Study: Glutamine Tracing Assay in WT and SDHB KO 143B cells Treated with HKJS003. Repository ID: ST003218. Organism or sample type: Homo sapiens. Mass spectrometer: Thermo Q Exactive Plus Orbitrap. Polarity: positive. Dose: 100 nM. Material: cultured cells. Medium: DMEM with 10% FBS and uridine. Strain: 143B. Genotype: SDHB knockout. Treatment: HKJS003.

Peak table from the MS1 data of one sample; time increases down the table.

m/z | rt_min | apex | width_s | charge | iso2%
129.139 | 10.77 | 4.5e4 | 26 | - | -
87.100 | 10.77 | 3.3e4 | 79 | - | -
121.102 | 10.77 | 2.6e4 | 29 | - | -
206.152 | 10.79 | 2.8e5 | 19 | 2 | -
640.159 | 10.79 | 1.7e5 | 12 | - | -
681.108 | 10.79 | 1.7e5 | 13 | 1 | 31
641.156 | 10.79 | 1.6e5 | 13 | 1 | -
288.134 | 10.79 | 9.1e4 | 12 | - | -
118.082 | 10.79 | 5.6e4 | 92 | - | -
282.120 | 10.79 | 5.1e4 | 9 | - | -
309.166 | 10.79 | 4.4e4 | 10 | - | -
377.229 | 10.79 | 3.3e4 | 12 | - | -
383.218 | 10.79 | 2.8e4 | 16 | - | -
613.160 | 10.82 | 6.0e5 | 12 | 1 | 24
675.094 | 10.82 | 2.4e5 | 13 | - | -
676.092 | 10.82 | 2.1e5 | 12 | 1 | 17
680.110 | 10.82 | 1.8e5 | 13 | - | -
674.096 | 10.82 | 1.7e5 | 13 | - | -
74.095 | 10.82 | 1.7e5 | 20 | - | -
622.190 | 10.82 | 1.3e5 | 12 | - | -
262.051 | 10.82 | 1.1e5 | 17 | - | -
309.592 | 10.82 | 9.2e4 | 9 | - | -
190.108 | 10.82 | 8.4e4 | 151 | - | -
671.075 | 10.82 | 6.7e4 | 12 | - | -
670.077 | 10.82 | 6.7e4 | 12 | - | -
307.083 | 10.82 | 4.4e4 | 9 | - | -
316.101 | 10.82 | 3.3e4 | 44 | - | -
155.107 | 10.82 | 2.7e4 | 22 | - | -
99.100 | 10.82 | 2.6e4 | 15 | - | -
263.088 | 10.84 | 2.4e5 | 13 | 1 | -
617.172 | 10.84 | 1.1e5 | 13 | - | -
679.114 | 10.84 | 1.1e5 | 15 | - | -
140.011 | 10.84 | 3.4e4 | 15 | - | -
429.279 | 10.84 | 3.4e4 | 25 | - | -
420.332 | 10.84 | 3.1e4 | 31 | - | -
186.077 | 10.84 | 2.8e4 | 28 | - | -
74.061 | 10.86 | 5.0e5 | 19 | - | -
96.081 | 10.86 | 4.3e5 | 9 | - | -
245.077 | 10.86 | 1.6e5 | 12 | - | -
268.104 | 10.86 | 9.3e4 | 29 | - | -
277.032 | 10.86 | 7.0e4 | 19 | - | -
312.599 | 10.86 | 6.3e4 | 10 | - | -
269.101 | 10.86 | 5.2e4 | 12 | - | -
722.157 | 10.86 | 4.5e4 | 6 | - | -
142.142 | 10.86 | 4.5e4 | 102 | - | -
253.085 | 10.86 | 4.4e4 | 10 | - | -
88.073 | 10.86 | 3.7e4 | 44 | - | -
133.080 | 10.86 | 3.2e4 | 65 | - | -
129.068 | 10.86 | 3.1e4 | 36 | - | -
259.021 | 10.89 | 1.9e5 | 20 | - | -
271.054 | 10.89 | 8.3e4 | 13 | - | -
299.014 | 10.89 | 8.1e4 | 22 | - | -
252.082 | 10.89 | 7.0e4 | 9 | - | -
253.079 | 10.91 | 5.5e4 | 12 | - | -
254.082 | 10.91 | 4.2e4 | 9 | - | -
212.085 | 10.91 | 4.1e4 | 44 | - | -
257.153 | 10.91 | 3.8e4 | 70 | - | -
142.939 | 10.94 | 9.9e4 | 16 | - | -
250.069 | 10.94 | 8.6e4 | 12 | - | -
322.090 | 10.94 | 5.5e4 | 22 | - | -
189.091 | 10.94 | 5.1e4 | 9 | - | -
552.017 | 10.94 | 4.9e4 | 12 | - | -
183.965 | 10.94 | 4.7e4 | 12 | - | -
97.085 | 10.94 | 4.3e4 | 55 | - | -
240.143 | 10.94 | 3.3e4 | 19 | - | -
759.222 | 10.94 | 3.1e4 | 25 | - | -
202.144 | 10.94 | 3.0e4 | 32 | - | -
561.969 | 10.94 | 2.7e4 | 12 | - | -
547.972 | 10.96 | 4.2e5 | 16 | 1 | 16
530.034 | 10.96 | 3.9e5 | 13 | 1 | -
523.972 | 10.96 | 1.7e5 | 13 | 1 | -
244.024 | 10.96 | 5.0e4 | 10 | - | -
524.956 | 10.96 | 4.2e4 | 13 | - | -
649.979 | 10.96 | 2.9e4 | 9 | - | -
198.113 | 10.96 | 2.7e4 | 29 | - | -
149.096 | 10.96 | 2.5e4 | 10 | - | -
506.959 | 10.98 | 2.7e5 | 15 | - | -
506.945 | 10.98 | 2.0e5 | 13 | 1 | 19
166.015 | 10.98 | 9.4e4 | 16 | - | -
552.002 | 10.98 | 4.0e4 | 7 | - | -
164.921 | 10.98 | 3.9e4 | 20 | - | -
685.204 | 10.98 | 3.9e4 | 94 | - | -
259.191 | 10.98 | 3.6e4 | 36 | - | -
292.982 | 10.98 | 3.3e4 | 9 | - | -
89.068 | 10.98 | 3.3e4 | 15 | - | -
522.932 | 10.98 | 3.2e4 | 7 | - | -
285.200 | 10.98 | 3.2e4 | 17 | - | -
168.978 | 10.98 | 3.1e4 | 26 | - | -
101.060 | 10.98 | 3.0e4 | 22 | - | -
97.028 | 10.98 | 2.7e4 | 9 | - | -
160.133 | 10.98 | 2.7e4 | 15 | - | -
197.154 | 10.98 | 2.6e4 | 12 | - | -
528.942 | 11.01 | 7.1e4 | 16 | - | -
604.922 | 11.01 | 5.9e4 | 15 | - | -
310.009 | 11.01 | 5.4e4 | 9 | - | -
118.091 | 11.01 | 4.8e4 | 7 | - | -
118.083 | 11.01 | 4.0e4 | 22 | - | -
97.065 | 11.01 | 2.7e4 | 22 | - | -
267.174 | 11.01 | 2.7e4 | 19 | - | -
164.128 | 11.03 | 5.9e4 | 25 | - | -
